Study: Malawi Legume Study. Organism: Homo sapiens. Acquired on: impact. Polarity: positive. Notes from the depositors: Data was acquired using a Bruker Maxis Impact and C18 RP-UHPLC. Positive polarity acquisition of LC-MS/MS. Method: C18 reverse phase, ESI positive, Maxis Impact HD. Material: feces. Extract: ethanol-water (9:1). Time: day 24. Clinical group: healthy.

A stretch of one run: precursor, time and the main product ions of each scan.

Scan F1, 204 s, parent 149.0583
99.003:7 105.034:19 106.990:7 108.912:5 121.967:7 132.972:7 149.059:100

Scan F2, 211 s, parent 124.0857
80.048:5 124.085:100

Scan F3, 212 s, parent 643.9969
230.995:100 289.076:97 322.332:79 348.066:100 369.172:79 371.103:100 510.379:92 600.251:76 622.040:97 641.350:100

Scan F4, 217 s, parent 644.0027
149.066:9 191.075:13 217.073:11 281.154:9 337.191:9 381.017:12 546.569:9 609.032:13 629.294:8 644.012:100

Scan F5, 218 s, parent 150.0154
98.955:34 105.033:46 119.018:31 123.041:31 126.034:29 128.017:41 132.004:63 137.029:20 140.036:25 150.015:100

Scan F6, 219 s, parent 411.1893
139.077:9 157.056:11 157.148:10 200.113:11 217.136:10 245.129:27 286.134:10 287.143:32 303.146:12 305.150:100

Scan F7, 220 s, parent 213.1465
125.989:18 147.003:9 149.058:8 162.010:8 170.038:9 170.954:8 182.001:8 194.139:8 198.036:11 213.144:100

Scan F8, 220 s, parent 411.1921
107.048:10 200.107:11 214.130:9 244.116:13 245.126:19 258.149:15 285.120:17 287.139:32 305.150:100 391.015:9

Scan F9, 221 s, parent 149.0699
84.962:22 105.032:100 124.022:24 129.027:21 131.949:15 132.000:16

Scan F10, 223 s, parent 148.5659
105.036:100 121.975:24 125.016:91 125.036:52 132.008:38 146.043:39

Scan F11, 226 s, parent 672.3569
258.128:51 337.106:23 343.167:30 351.176:16 408.953:16 423.201:100 424.209:50 474.252:17 512.148:28 672.357:34

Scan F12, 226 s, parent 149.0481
80.992:41 89.023:38 91.054:27 95.052:42 105.031:100 122.021:36 123.026:74 129.975:32
